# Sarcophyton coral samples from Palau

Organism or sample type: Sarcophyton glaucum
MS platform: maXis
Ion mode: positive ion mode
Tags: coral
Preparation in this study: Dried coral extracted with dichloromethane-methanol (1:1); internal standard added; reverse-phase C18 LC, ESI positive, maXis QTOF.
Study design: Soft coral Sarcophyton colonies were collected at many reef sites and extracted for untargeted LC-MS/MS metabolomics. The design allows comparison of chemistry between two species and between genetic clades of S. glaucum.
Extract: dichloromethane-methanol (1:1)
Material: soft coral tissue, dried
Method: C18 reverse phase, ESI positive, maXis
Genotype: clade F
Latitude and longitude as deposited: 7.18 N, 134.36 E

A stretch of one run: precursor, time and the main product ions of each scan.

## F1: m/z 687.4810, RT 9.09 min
# M/Z	rel. int.
687.4821	1000
685.5084	55
685.4481	67
684.4312	15
669.4756	14
627.4422	27
626.4540	13
578.5096	43
566.5482	45
560.5127	15
518.4893	17
500.4784	22
432.2531	42
401.2211	16
383.2148	19
369.1931	22
368.2554	19
357.1978	20
355.1772	17
350.2940	13
300.2794	16
215.1658	14
184.0573	16
169.9761	161
151.9634	30
147.9911	13
137.0749	12
135.0966	17

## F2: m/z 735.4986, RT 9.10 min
# M/Z	rel. int.
735.4987	313
720.5397	44
559.4918	54
558.4867	152
541.4780	44
540.4744	94
522.4649	90
510.4648	67
436.2809	58
435.2781	277
434.2736	676
433.2690	67
394.3270	61
376.3138	82
325.2056	48
324.1977	48
298.1381	59
297.1362	221
286.2110	179
285.2079	1000
280.2518	229
278.2369	81
261.2263	43
260.2242	317
243.1975	97
184.0553	83
109.0760	49
95.0590	43

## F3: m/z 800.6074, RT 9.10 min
# M/Z	rel. int.
800.6062	1000
798.5598	21
798.4944	10
797.6295	14
797.5128	31
796.5160	9
745.4882	10
687.4866	10
575.4174	8
562.3932	8
544.3590	10
524.2097	7
519.5014	5
513.3600	5
496.2177	5
488.3374	6
472.3604	7
469.2612	6
434.2766	11
299.1868	8
285.2022	5
185.0565	10
184.0552	175
178.0905	8
133.0775	6
132.0794	65
105.0840	9
104.0814	166

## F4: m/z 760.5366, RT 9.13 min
# M/Z	rel. int.
760.5364	1000
758.5481	10
758.5038	6
757.5794	15
757.5170	8
743.3821	6
729.4052	5
711.3956	6
689.4880	5
599.4833	9
598.4781	17
507.1655	8
480.2913	11
347.2659	5
346.2637	17
213.9216	6
211.9028	5
184.0544	45

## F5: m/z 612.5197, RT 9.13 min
# M/Z	rel. int.
612.5192	1000
610.5060	213
610.4266	46
609.4248	70
359.2118	28
357.1956	31
356.2719	18
355.1817	45
339.1844	41
325.2032	17
323.1907	25
298.1973	53
297.1952	271
296.1820	25
295.1794	99
257.2350	49
239.2234	46
195.1569	61
193.1417	28
177.1462	41
165.1440	23
144.0800	35
123.0926	18
111.0927	18
109.0759	22
97.0742	30
95.0592	21
85.0004	156

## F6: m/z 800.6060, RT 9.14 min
# M/Z	rel. int.
800.6074	1000
798.5507	23
797.6681	10
797.6098	12
797.5282	18
745.4875	7
687.4850	17
656.4181	6
636.4777	6
575.4268	11
544.3626	11
525.1697	6
500.2999	6
476.1636	7
472.3524	7
355.1748	9
343.2067	6
321.3085	6
185.0577	13
184.0557	230
178.0885	7
171.0951	6
162.8900	6
134.0517	6
133.0786	7
132.0794	92
105.0877	6
104.0812	161

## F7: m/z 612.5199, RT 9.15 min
# M/Z	rel. int.
612.5194	1000
610.5054	151
610.4264	38
609.4233	56
359.2132	17
357.1968	26
356.2719	19
355.1815	42
353.1649	27
339.1856	47
325.2035	21
323.1880	18
298.1978	60
297.1960	244
295.1792	67
257.2344	53
239.2237	47
196.1622	15
195.1573	92
193.1407	17
177.1447	68
144.0790	35
123.0935	21
121.0772	22
109.0764	21
97.0748	25
95.0592	26
85.0004	194

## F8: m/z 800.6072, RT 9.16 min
# M/Z	rel. int.
800.6072	1000
798.6100	12
798.5127	13
797.6445	9
797.5976	12
797.5217	16
687.4836	6
621.4881	8
613.5486	8
575.4408	10
544.3585	11
519.4933	6
518.4893	14
473.3601	6
425.3111	6
357.1851	7
325.2032	11
285.2061	7
185.0572	20
184.0551	187
178.0901	17
165.0759	7
133.0792	8
132.0789	93
124.9747	7
105.0842	7
104.0812	153
86.0680	10

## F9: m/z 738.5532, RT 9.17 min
# M/Z	rel. int.
736.5095	203
735.4947	253
679.4678	67
558.4849	62
540.4775	38
457.1138	62
450.2692	74
436.2826	63
435.2800	285
434.2745	902
433.2653	125
432.2486	38
425.0818	36
365.2043	44
361.2666	77
324.1957	60
301.2036	126
298.1388	49
297.1343	205
293.2696	64
286.2115	271
285.2079	1000
280.2501	93
260.2250	108
229.0682	44
228.1711	42
184.0554	87
105.0445	35

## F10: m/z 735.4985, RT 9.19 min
# M/Z	rel. int.
735.4951	260
733.5204	96
679.4673	33
451.2757	43
450.2704	70
436.2795	37
435.2779	230
434.2741	766
433.2648	97
428.3670	40
414.3004	65
365.2014	34
361.2663	35
350.2953	29
323.1917	31
319.1771	30
301.2037	150
298.1381	31
297.1360	224
293.2736	29
287.2226	33
286.2111	190
285.2078	1000
260.2229	43
229.0676	42
228.1705	30
184.0539	67
95.0594	30

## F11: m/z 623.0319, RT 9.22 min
# M/Z	rel. int.
623.0320	1000
558.0159	291
541.0062	92
540.0042	795
478.9822	46
477.9861	315
475.9911	156
457.9810	42
455.9833	135
415.9674	102
413.9697	110
395.9618	41
393.9648	180
351.9527	66
341.2007	36
331.9454	92
289.9326	46
207.1590	66
165.1440	55
85.0002	39

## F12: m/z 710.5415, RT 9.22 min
# M/Z	rel. int.
710.5401	1000
708.5331	58
708.1730	86
707.5380	35
707.4845	34
707.1700	71
647.5463	119
646.5385	321
548.5047	31
532.5063	60
531.4922	49
530.4887	186
454.2884	64
422.3072	29
391.3018	28
390.2905	103
368.3096	72
338.2963	41
294.2707	58
277.2597	149
276.2575	759
272.2467	91
264.2572	34
259.2286	89
184.0534	50
182.0405	28
147.0961	33
135.0946	46

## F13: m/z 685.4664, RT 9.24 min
# M/Z	rel. int.
685.4663	1000
627.4502	5
626.4435	22
625.4444	53
430.2231	24
429.2200	89
388.2123	5
387.2059	28
371.2028	6
370.1999	40
369.1969	181
343.1782	7
329.2029	14
297.1721	9
279.1632	6
231.1262	6
213.1107	8
189.1098	6
169.9765	6
137.0742	6

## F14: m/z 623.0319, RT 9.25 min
# M/Z	rel. int.
623.0312	1000
558.0154	275
541.0071	91
540.0040	805
477.9856	335
475.9910	176
457.9788	39
455.9831	134
415.9671	101
413.9722	99
393.9645	163
353.9483	38
351.9520	72
331.9439	89
289.9327	51
207.1586	37

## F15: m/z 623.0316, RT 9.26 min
# M/Z	rel. int.
623.0317	1000
559.0192	36
558.0164	291
541.0063	114
540.0040	870
477.9854	322
475.9910	181
457.9771	61
455.9836	185
415.9674	123
413.9708	113
393.9637	193
373.9590	36
353.9466	46
351.9503	81
341.2015	45
331.9439	123
291.9279	39
289.9331	55
207.1582	49
165.1442	48
85.0007	36

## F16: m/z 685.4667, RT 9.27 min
# M/Z	rel. int.
685.4657	1000
683.5793	8
683.5123	10
683.4542	11
682.6069	7
628.4489	9
627.4476	11
626.4451	28
625.4477	65
578.5117	7
574.3282	9
430.2231	16
429.2198	98
387.2071	18
370.1978	45
369.1968	170
350.2980	7
333.1949	10
329.2015	13
308.1424	8
297.1775	11
279.1634	9
231.1257	7
213.1095	9
189.1104	7
185.1158	7
169.9765	14
169.0807	9

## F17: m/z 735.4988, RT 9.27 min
# M/Z	rel. int.
735.4977	355
733.4930	145
732.6223	44
732.5054	55
679.4697	45
436.2853	41
435.2805	216
434.2744	621
433.2666	130
365.1977	46
361.2701	70
339.1798	44
325.2020	92
324.1943	141
323.1899	37
298.1415	40
297.1334	185
296.1649	35
293.2715	41
286.2131	173
285.2089	1000
229.0698	49
216.0563	40
215.0516	52
184.0552	150
159.0955	35
159.0581	36
121.0787	39

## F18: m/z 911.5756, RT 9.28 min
# M/Z	rel. int.
911.5719	1000
909.5135	40
908.6072	40
851.5587	72
774.5478	54
749.5264	35
731.4219	102
693.3599	42
675.3542	67
661.3645	32
659.3594	95
637.3027	76
619.2909	86
583.3629	52
581.2335	102
563.2262	142
536.3629	66
527.2988	431
519.3480	50
518.3456	240
516.2684	69
515.2590	136
510.3873	49
492.3794	34
471.2346	432
415.1700	396
259.1552	177
104.0815	74

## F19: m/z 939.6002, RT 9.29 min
# M/Z	rel. int.
939.5999	1000
937.5834	13
774.5555	8
528.3007	7
527.2936	5
472.2402	7
328.1639	5

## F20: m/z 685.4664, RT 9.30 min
# M/Z	rel. int.
685.4663	1000
683.5060	48
682.4968	27
629.4422	13
628.4548	34
627.4565	26
626.4423	32
625.4420	63
576.3502	20
516.3260	18
431.2315	18
430.2301	17
429.2194	110
401.2235	17
387.2088	27
385.2277	13
371.2064	26
370.2019	52
369.1953	150
350.2967	46
329.2029	31
315.1837	13
308.1378	30
297.1745	16
185.1163	14
169.9756	46
161.1162	14
147.9913	25

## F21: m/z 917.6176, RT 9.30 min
# M/Z	rel. int.
915.6149	66
914.6116	109
774.5511	63
732.4215	100
731.4183	182
693.3649	92
676.3575	101
675.3522	162
643.2354	66
639.2844	62
638.3007	71
637.3005	166
625.2247	135
620.2941	65
619.2889	154
583.3612	96
582.2418	90
581.2375	306
564.2291	87
563.2243	226
528.3038	315
527.2983	861
518.3468	73
472.2366	241
471.2338	817
416.1722	227
415.1694	1000
219.1582	95

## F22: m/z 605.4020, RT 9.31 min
# M/Z	rel. int.
605.4022	1000
603.4465	73
602.4387	75
547.3853	17
546.3835	65
545.3788	152
500.3771	17
494.2795	36
493.2729	125
489.3148	25
434.2530	17
433.2522	77
381.1434	22
353.1620	42
329.1993	15
323.1904	21
321.1245	21
297.1773	17
226.0653	39
225.0609	267
207.0479	87
197.0704	21
189.0367	30
179.0525	42
161.0390	39
159.0956	19
145.0785	13
119.0621	18

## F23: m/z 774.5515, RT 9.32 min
# M/Z	rel. int.
774.5524	1000
772.5029	6
771.5042	8
613.5032	8
612.4945	15
594.4788	7
494.3080	6
346.2639	20
184.0550	42

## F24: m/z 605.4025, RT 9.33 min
# M/Z	rel. int.
605.4022	1000
603.4471	68
602.4353	94
547.3929	20
546.3849	92
545.3807	217
494.2791	30
493.2713	98
490.3108	23
489.3154	20
463.2812	11
434.2549	24
433.2525	103
381.1491	13
353.1668	26
323.1892	24
321.1254	26
299.1378	19
281.1255	14
226.0659	38
225.0613	305
208.0538	23
207.0496	84
197.0662	17
189.0375	28
179.0524	64
161.0405	47
105.0434	14

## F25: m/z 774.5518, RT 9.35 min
# M/Z	rel. int.
774.5516	1000
772.6246	5
772.5031	7
771.5323	9
687.4830	6
613.4935	9
612.4959	20
575.4312	6
494.3066	7
346.2659	18
185.0591	8
184.0557	79
124.9773	5

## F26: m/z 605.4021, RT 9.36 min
# M/Z	rel. int.
605.4020	1000
603.4438	205
602.4365	318
547.3842	18
546.3806	82
545.3782	187
494.2806	27
493.2749	88
491.3187	21
490.3094	63
489.3149	16
434.2567	45
433.2522	125
323.1866	31
321.1188	16
281.1277	33
226.0661	52
225.0607	354
207.0486	161
189.0370	21
179.0519	54
173.1121	20
161.0402	57
159.0971	15
149.0748	15
145.0785	18
133.0775	16
107.0607	18

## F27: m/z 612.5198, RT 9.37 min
# M/Z	rel. int.
612.5193	1000
610.5088	13
610.4266	24
609.4241	41
359.2146	15
357.1950	27
356.2732	25
355.1802	14
325.2045	26
298.1975	46
297.1957	235
257.2346	36
240.2255	10
239.2235	46
196.1611	12
195.1571	89
177.1456	62
171.0460	12
153.1435	11
144.0801	43
135.0938	13
111.0918	10
109.0760	14
97.0747	24
95.0584	16
85.0726	11
85.0000	205
83.0574	10

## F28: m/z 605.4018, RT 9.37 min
# M/Z	rel. int.
605.4031	1000
603.4446	315
602.4381	583
546.3828	60
545.3813	135
494.2756	26
493.2751	124
491.3137	46
490.3129	74
489.3153	29
433.2514	83
353.1682	24
337.1677	22
325.2047	23
323.1914	39
321.1249	27
301.2057	24
281.1308	25
226.0650	76
225.0605	390
207.0487	89
179.0506	48
173.1128	23
161.0406	35
151.0537	22
135.0952	23
121.0764	24
119.0608	36

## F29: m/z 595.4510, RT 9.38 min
# M/Z	rel. int.
595.4510	1000
593.6809	15
593.5583	10
593.4835	23
593.4168	105
592.6786	19
592.4149	17
471.3386	7
343.2167	29
343.1849	8
342.1992	6
341.2007	53
340.1942	10
339.1832	60
337.1688	17
325.1986	9
323.1900	12
321.1633	7
314.1934	6
313.1895	36
310.3025	7
255.1432	6
243.1978	6
187.0948	6
184.8710	9
145.0781	6
143.0639	7
135.0568	6

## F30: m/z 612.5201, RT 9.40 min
# M/Z	rel. int.
612.5192	1000
610.5048	16
610.4296	24
609.4249	40
357.1952	29
356.2715	28
355.1796	31
353.1642	13
325.2036	25
298.1983	44
297.1956	283
275.2451	14
257.2347	49
239.2231	43
196.1609	18
195.1584	77
177.1451	60
171.0468	13
144.0804	52
135.0946	17
121.0770	16
109.0768	21
97.0745	17
95.0581	26
86.0036	14
85.0002	195
83.0571	17
81.0406	12

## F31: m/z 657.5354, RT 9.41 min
# M/Z	rel. int.
655.5687	438
655.4539	456
654.5644	843
654.4475	101
600.4683	100
599.4642	260
597.4500	182
534.5052	142
533.5105	418
532.5062	1000
518.4903	281
516.4846	124
515.4993	410
514.4959	939
501.4813	145
500.4799	198
355.1784	141
343.2150	175
341.1985	184
339.2428	164
335.3018	96
334.3014	448
325.2024	97
280.2554	146
277.2576	140
276.2567	681
262.2417	124
85.0004	146

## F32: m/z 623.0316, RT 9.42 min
# M/Z	rel. int.
623.0316	1000
558.0162	291
541.0054	94
540.0040	846
478.9834	47
477.9848	345
475.9904	194
457.9801	56
455.9833	194
415.9664	112
413.9715	141
395.9586	42
393.9646	197
373.9582	51
353.9479	43
351.9533	82
333.9408	41
331.9453	109
311.9380	36
290.9158	37
289.9313	61
287.9391	44
269.9247	44

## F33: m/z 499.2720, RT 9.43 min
# M/Z	rel. int.
499.2711	1000
497.3932	997
497.2690	29
497.1713	16
496.5567	31
485.3286	17
390.2602	15
348.1109	14
268.2905	37
255.1116	15
248.0956	14
239.0826	15
199.0455	18
184.8695	38
182.0391	23
181.0311	126
163.0941	16
153.0367	50
137.0358	39
109.0749	18
109.0374	37

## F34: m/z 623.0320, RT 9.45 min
# M/Z	rel. int.
623.0312	1000
558.0148	245
541.0081	90
540.0042	792
478.9860	37
477.9858	325
475.9889	179
457.9792	40
455.9839	161
415.9668	105
413.9715	119
395.9589	38
393.9643	181
373.9560	40
351.9515	83
333.9417	35
331.9453	90
290.9164	36
289.9333	72
287.9358	35

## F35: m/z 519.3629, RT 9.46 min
# M/Z	rel. int.
519.3629	1000
517.3818	283
516.3569	7
516.3215	7
502.4931	8
501.4770	17
500.4793	41
475.3356	12
463.2953	8
461.2557	6
409.2397	7
408.2391	37
407.2355	144
365.1553	9
334.1620	7
309.0941	11
295.1053	24
281.2564	8
280.2505	28
256.2525	10
253.0217	6
237.1311	40
237.0986	6
184.8705	10
159.0979	8
147.0912	9
123.0187	8
107.0594	7

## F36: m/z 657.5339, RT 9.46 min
# M/Z	rel. int.
655.5679	518
655.4534	385
654.5661	867
654.4547	115
639.5145	99
597.4502	174
595.4316	125
536.4988	85
533.5089	335
532.5067	1000
518.4886	182
516.4975	105
515.4974	333
514.4949	822
500.4830	127
399.2106	106
341.1989	88
339.2447	133
339.1834	103
335.3041	182
334.3010	427
325.2047	74
289.1295	83
280.2540	110
277.2609	102
276.2571	669
145.0274	92
85.0007	141

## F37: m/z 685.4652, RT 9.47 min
# M/Z	rel. int.
685.4646	1000
683.6118	37
683.5123	151
683.4877	139
682.5976	48
682.4865	63
631.4997	60
629.4535	43
627.4487	85
626.4379	57
625.4346	65
625.3969	39
520.3688	64
519.3670	176
430.2258	75
429.2224	252
385.2238	42
383.2122	61
369.1934	151
333.2007	99
325.2010	72
169.9780	108
161.1130	39
151.0558	151
149.1116	68
121.0805	50
119.0625	36
109.0767	56

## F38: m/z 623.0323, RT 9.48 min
# M/Z	rel. int.
623.0315	1000
558.0159	271
541.0057	81
540.0038	797
477.9861	284
475.9895	162
457.9786	46
455.9831	145
415.9672	117
413.9706	115
393.9641	160
353.9444	40
351.9518	52
331.9454	73
289.9326	42

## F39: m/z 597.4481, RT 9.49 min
# M/Z	rel. int.
597.4477	1000
595.5186	16
595.4324	535
594.5122	17
594.4266	78
579.4373	19
475.3679	21
345.2240	19
344.2191	58
343.2150	170
342.2038	164
341.2000	948
340.1880	48
339.1840	154
338.1699	38
337.1713	31
325.2011	20
323.1870	25
259.1147	12
185.1120	13
183.0968	11
161.1111	19
147.0955	14
137.0735	11
133.0777	15
123.0549	13
121.0780	12
119.0605	17

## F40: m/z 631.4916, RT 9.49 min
# M/Z	rel. int.
631.4894	1000
629.4529	698
628.5275	47
628.4431	611
576.4254	28
575.4272	48
508.5086	29
376.2437	49
375.2438	282
374.2277	35
373.2280	119
372.2154	34
359.2099	53
345.2295	43
344.2212	36
343.2127	46
341.2037	48
328.2230	29
327.2231	81
326.2060	54
325.2046	202
324.1920	31
323.1874	41
175.0918	28
151.0524	42
137.0729	30
135.0943	28
109.0389	28

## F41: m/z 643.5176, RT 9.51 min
# M/Z	rel. int.
641.4529	83
640.9474	65
640.4483	86
625.5066	48
520.5034	137
519.4940	373
518.4910	928
503.4965	27
502.4907	118
501.4834	388
500.4792	1000
355.2173	29
341.2004	58
339.1835	32
334.3007	41
325.2054	40
281.2562	66
280.2523	288
264.2562	64
263.2437	135
262.2409	709
256.2518	34
245.2128	38
133.0798	28
126.0073	27
119.0621	31
95.0585	44
81.0424	35

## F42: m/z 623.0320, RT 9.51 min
# M/Z	rel. int.
623.0313	1000
558.0145	250
541.0071	96
540.0031	706
477.9856	292
475.9898	168
457.9780	58
455.9843	142
415.9665	101
413.9718	81
393.9641	147
351.9518	58
331.9451	82
289.9310	43

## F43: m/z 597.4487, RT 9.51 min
# M/Z	rel. int.
597.4483	1000
595.4323	625
595.3665	18
594.4922	17
594.4186	65
581.4533	12
475.3744	22
344.2504	30
344.2195	30
343.2166	120
342.2035	167
341.2013	507
340.1887	34
339.2867	14
339.1848	245
338.1716	34
337.1668	41
325.2072	17
323.1867	27
275.1505	16
259.1155	15
145.0797	13
133.0775	11
131.0632	16
125.0723	12
121.0778	26
121.0412	11
95.0600	14

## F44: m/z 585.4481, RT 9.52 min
# M/Z	rel. int.
585.4488	1000
583.5397	16
583.4327	365
583.3578	15
582.9091	10
582.5327	42
582.4226	39
558.0112	38
557.4513	11
555.4405	25
455.9880	10
343.2149	25
341.1933	12
340.1896	13
331.2149	22
331.1761	11
330.2041	27
329.1986	112
327.1837	79
301.2107	14
187.0949	11
177.1085	10
173.1125	17
171.0943	9
143.0639	9
135.0954	10
133.0801	17
119.0624	9

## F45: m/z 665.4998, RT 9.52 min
# M/Z	rel. int.
665.4987	873
663.4934	113
663.4534	130
662.4904	119
622.0328	169
599.4675	49
595.4344	83
560.4990	128
559.4897	361
558.4854	948
542.4893	123
541.4760	417
540.4747	702
539.5216	204
538.5162	469
537.4976	67
352.3133	55
300.2794	88
299.1945	89
282.2657	55
253.1823	48
187.0904	55
159.0950	83
147.9919	1000
147.0961	59
135.0610	54
129.9797	189
101.9454	73

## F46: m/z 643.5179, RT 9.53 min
# M/Z	rel. int.
641.4461	67
640.9493	25
640.4523	44
625.5051	43
520.5021	117
519.4946	376
518.4908	1000
503.4937	24
502.4926	137
501.4830	376
500.4800	981
357.1962	29
341.2001	40
339.1832	38
334.3004	47
325.2056	32
281.2556	50
280.2523	243
264.2577	72
263.2444	141
262.2403	674
256.2505	58
245.2142	35
133.0783	24
119.0613	34
109.0756	29
97.0750	25
95.0590	30

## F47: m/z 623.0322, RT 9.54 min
# M/Z	rel. int.
623.0319	1000
558.0153	249
541.0070	85
540.0042	802
477.9859	294
475.9908	163
457.9808	45
455.9835	134
415.9669	97
413.9720	109
393.9646	171
351.9532	56
333.9414	38
331.9453	82
289.9326	44

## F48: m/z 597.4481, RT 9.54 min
# M/Z	rel. int.
597.4487	1000
595.4347	957
594.4888	23
594.4216	125
541.4184	14
345.2317	46
344.2457	34
343.2148	201
342.2057	102
341.2006	498
340.1859	56
339.1847	243
338.1720	73
337.1686	64
325.2021	23
323.1885	33
284.8060	15
219.1211	14
199.1283	13
175.0939	13
171.0995	17
161.1117	16
159.0970	22
147.0592	13
145.0800	18
133.0761	24
109.0759	13
95.0583	20

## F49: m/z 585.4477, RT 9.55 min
# M/Z	rel. int.
585.4484	1000
583.5406	41
583.4332	413
582.5374	72
582.4228	40
558.0242	36
557.4544	23
555.4362	20
341.1961	22
333.2320	15
332.2172	19
331.2152	68
330.2027	25
329.1990	157
328.1860	19
327.1860	142
169.0805	17
161.1124	15
159.0963	23
157.0796	23
151.0898	16
149.0758	20
147.0960	18
147.0611	15
135.0589	18
133.0768	26
121.0768	26
93.0428	21

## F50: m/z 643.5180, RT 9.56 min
# M/Z	rel. int.
641.4707	70
641.4354	53
640.4486	45
625.5085	44
521.5109	35
520.5024	167
519.4944	315
518.4908	1000
503.4973	28
502.4927	154
501.4830	393
500.4802	967
341.2009	49
339.1819	28
334.3003	46
325.2040	31
281.2555	61
280.2518	303
264.2557	64
263.2451	116
262.2407	711
256.2506	40
245.2131	44
133.0784	40
119.0616	42
109.0752	29
95.0587	31
81.0410	28

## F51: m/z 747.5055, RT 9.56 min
# M/Z	rel. int.
747.5045	1000
745.5907	22
745.5135	21
744.5841	23
744.5236	15
690.5089	16
688.5463	21
687.4810	25
603.5413	11
499.3088	10
498.3082	61
497.3057	197
492.2583	16
491.2590	89
469.3047	22
447.2855	10
432.3049	11
389.1877	15
363.2025	18
359.2463	23
353.2940	10
325.2046	10
313.2662	22
277.2595	10
239.2204	17
185.0574	16
184.0560	137
135.0975	12
